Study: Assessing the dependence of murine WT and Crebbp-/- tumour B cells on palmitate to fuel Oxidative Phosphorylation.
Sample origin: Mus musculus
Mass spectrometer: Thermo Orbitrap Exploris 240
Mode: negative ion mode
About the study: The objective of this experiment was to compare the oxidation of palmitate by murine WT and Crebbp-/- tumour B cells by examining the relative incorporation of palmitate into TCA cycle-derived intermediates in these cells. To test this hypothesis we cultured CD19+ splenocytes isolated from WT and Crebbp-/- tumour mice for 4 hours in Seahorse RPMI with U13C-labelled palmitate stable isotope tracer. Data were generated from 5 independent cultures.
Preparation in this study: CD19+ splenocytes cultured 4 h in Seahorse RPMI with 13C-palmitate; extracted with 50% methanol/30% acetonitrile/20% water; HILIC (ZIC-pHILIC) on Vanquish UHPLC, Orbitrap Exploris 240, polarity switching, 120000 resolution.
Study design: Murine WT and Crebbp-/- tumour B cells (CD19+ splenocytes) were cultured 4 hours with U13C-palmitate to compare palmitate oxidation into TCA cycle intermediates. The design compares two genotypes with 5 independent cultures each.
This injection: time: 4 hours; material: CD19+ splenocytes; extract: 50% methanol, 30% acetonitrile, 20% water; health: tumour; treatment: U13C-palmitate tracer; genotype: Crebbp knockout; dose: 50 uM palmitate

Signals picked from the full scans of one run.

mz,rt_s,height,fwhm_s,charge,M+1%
504.943,637,5.5e4,22,-,-
196.903,637,5.4e4,8,-,-
74.025,638,1.6e5,31,-,-
374.847,638,3.9e4,25,-,-
274.872,639,6.1e5,17,-,-
604.070,639,1.5e5,7,1,17
117.929,640,1.6e5,4,-,-
174.947,641,7.6e5,56,-,-
193.026,641,3.5e5,6,-,-
114.020,642,7.8e4,33,-,-
312.891,643,2.3e5,40,-,-
294.880,643,3.9e4,47,-,-
205.035,644,9.2e4,14,-,-
193.026,645,5.7e5,4,-,-
165.058,645,9.2e4,79,-,-
426.889,646,5.7e4,45,-,-
408.886,646,3.9e4,7,-,-
139.007,647,2.4e5,85,-,-
326.916,647,2.4e5,9,-,-
328.920,647,2.3e5,9,-,-
195.033,647,2.2e5,8,-,-
324.914,647,2.1e5,8,-,-
248.939,647,1.8e5,8,-,-
250.942,647,1.7e5,8,-,-
246.936,647,1.6e5,9,-,-
348.912,647,1.1e5,42,-,-
247.938,647,9.2e4,7,-,-
406.883,647,6.6e4,8,-,-
404.880,647,5.9e4,7,-,-
325.916,648,1.1e5,8,-,-
313.891,648,4.3e4,48,-,-
252.924,650,5.0e5,40,-,-
175.947,650,4.7e4,44,-,-
314.893,650,4.1e4,45,-,-
234.914,651,3.6e5,40,-,-
408.879,651,5.1e4,46,-,-
253.924,652,6.1e4,64,-,-
312.972,652,5.6e4,68,-,-
215.056,652,4.7e4,246,-,-
350.860,653,1.2e5,5,1,31
196.036,654,1.9e5,8,-,-
462.067,654,4.2e4,6,-,-
81.046,655,7.0e5,8,-,-
330.902,655,2.3e5,40,-,-
390.868,655,4.9e4,43,-,-
198.954,657,5.3e4,249,-,-
235.913,657,4.4e4,55,-,-
196.036,658,2.8e5,4,-,-
136.950,658,7.3e4,149,-,-
177.023,658,4.2e4,12,-,-
118.952,659,1.6e5,179,-,-
173.009,659,1.5e5,17,-,-
481.977,659,1.1e5,30,-,-
175.016,659,1.1e5,19,-,-
197.040,659,1.0e5,11,-,-
294.993,659,8.1e4,26,-,-
176.019,659,6.3e4,13,-,-
165.019,660,1.2e5,281,-,-
254.875,660,6.7e4,122,-,-
297.000,660,5.6e4,23,-,-
174.013,660,4.5e4,19,-,-
372.971,660,4.0e4,27,-,-
74.025,663,1.5e5,19,-,-
196.929,664,8.1e4,126,-,-
197.040,665,8.1e4,5,-,-
248.023,667,4.3e4,15,-,-
113.016,668,9.1e4,69,-,-
117.929,670,6.2e5,4,-,-
192.911,670,4.4e5,4,-,-
114.934,670,3.0e5,7,-,-
273.883,670,2.9e5,4,-,-
350.860,670,2.3e5,4,-,-
196.903,670,1.6e5,4,-,-
118.918,670,1.3e5,4,-,-
196.904,670,1.2e5,7,-,-
316.889,670,1.0e5,5,-,-
274.880,670,8.8e4,10,-,-
579.027,671,3.1e5,9,1,29
338.989,673,4.8e4,51,-,-
112.012,674,7.1e4,28,-,-
192.920,676,1.1e5,117,-,-
286.014,678,1.5e5,148,-,-
74.025,678,1.4e5,10,-,-
216.934,678,4.7e4,102,-,-
278.890,678,4.4e4,84,-,-
294.868,679,4.4e4,103,-,-
192.911,680,3.7e5,4,-,-
117.929,680,3.1e5,4,-,-
273.883,680,2.3e5,4,-,-
196.903,680,1.6e5,5,-,-
350.860,680,1.6e5,7,-,-
114.934,680,1.2e5,4,-,-
158.944,683,1.1e5,129,-,-
201.077,683,4.5e4,250,-,-
449.998,684,5.0e4,86,-,-
111.009,686,1.7e5,61,-,-
197.040,686,8.9e4,53,-,-
260.892,687,8.0e4,77,-,-
196.036,690,2.3e5,9,-,-
543.953,692,6.3e4,38,-,-
521.983,694,1.3e5,46,-,-
195.033,695,5.9e5,21,-,-
114.020,695,7.1e4,58,-,-
307.995,695,7.0e4,112,-,-
411.090,695,4.7e4,89,-,-
184.062,697,7.0e4,221,-,-
258.891,697,5.4e4,94,-,-
74.025,698,1.5e5,18,-,-
176.942,700,1.1e5,209,-,-
196.036,701,1.8e5,12,-,-
117.929,703,2.7e5,4,-,-
273.883,703,1.3e5,9,-,-
350.860,703,1.3e5,9,-,-
73.030,707,4.1e5,75,1,5
165.058,707,7.4e4,40,-,-
140.072,707,5.1e4,130,-,-
236.921,708,4.1e4,103,-,-
74.025,709,1.3e5,13,-,-
117.929,711,4.6e5,4,-,-
192.911,711,3.9e5,4,-,-
273.883,711,2.4e5,4,-,-
114.934,711,2.2e5,4,-,-
196.903,711,1.7e5,4,-,-
350.860,711,1.5e5,4,-,-
196.904,711,1.1e5,5,-,-
118.927,711,1.0e5,5,-,-
274.880,711,7.0e4,4,-,-
118.918,711,6.6e4,8,-,-
176.895,711,5.6e4,5,-,-
272.992,713,7.1e4,13,-,-
192.023,715,5.2e5,31,-,-
91.022,717,4.3e5,9,-,-
114.020,718,6.0e4,25,-,-
172.958,721,7.7e5,42,-,-
74.025,722,1.5e5,12,-,-
192.911,723,3.4e5,4,-,-
117.929,723,2.4e5,4,-,-
273.883,723,2.3e5,4,-,-
350.860,723,1.5e5,4,-,-
196.903,723,1.2e5,4,-,-
274.880,723,8.0e4,11,-,-
118.927,723,6.7e4,7,-,-
194.940,723,4.8e4,37,-,-
192.911,727,2.7e5,4,-,-
350.861,727,1.3e5,4,-,-
196.903,727,1.1e5,4,-,-
196.910,727,7.2e4,4,-,-
81.046,729,5.5e5,7,-,-
145.098,730,8.0e4,12,-,-
116.929,736,5.9e5,7,-,-
313.931,736,4.6e4,53,-,-
112.937,737,8.9e4,9,-,-
196.976,740,5.8e4,10,-,-
116.929,743,6.1e5,9,-,-
238.108,743,1.3e5,330,-,-
80.965,745,7.2e5,26,-,-
235.954,746,8.1e4,146,-,-
81.046,748,6.0e5,19,-,-
117.929,751,4.5e5,4,-,-
73.030,751,4.0e5,59,-,-
192.911,751,2.4e5,4,-,-
114.934,751,2.0e5,4,-,-
118.927,751,1.1e5,6,-,-
196.903,751,9.9e4,4,-,-
118.918,751,8.8e4,8,-,-
196.910,751,6.9e4,9,-,-
232.925,751,1.4e5,161,-,-
237.124,752,3.8e5,288,1,15
154.947,752,2.2e5,153,-,-
293.063,752,2.1e5,13,-,-
74.025,752,1.4e5,19,-,-
343.063,752,7.9e4,23,-,-
301.051,752,5.1e4,13,-,-
156.078,752,4.1e4,11,-,-
362.148,753,7.3e4,12,-,-
315.033,753,4.0e4,13,-,-
272.883,754,4.3e5,4,-,-
192.911,754,1.8e5,4,-,-
273.883,754,9.6e4,4,-,-
174.101,754,4.6e4,12,-,-
91.022,755,4.6e5,68,-,-
131.083,755,3.0e5,11,-,-
239.140,755,1.9e5,321,-,-
384.192,755,1.7e5,12,1,13
271.081,755,1.5e5,12,-,-
369.198,755,1.1e5,9,1,15
229.062,755,1.1e5,13,-,-
347.216,755,8.2e4,9,-,-
253.077,755,6.3e4,12,-,-
445.193,755,5.8e4,9,-,-
169.098,756,3.7e5,231,-,-
235.079,756,1.3e5,12,-,-
173.958,756,1.3e5,154,1,20
178.060,756,9.8e4,12,-,-
96.977,756,9.6e4,274,-,-
213.084,756,8.7e4,11,-,-
381.203,756,6.9e4,204,-,-
391.040,756,4.9e4,12,-,-
331.010,756,3.9e4,12,-,-
174.955,757,8.6e4,153,-,-
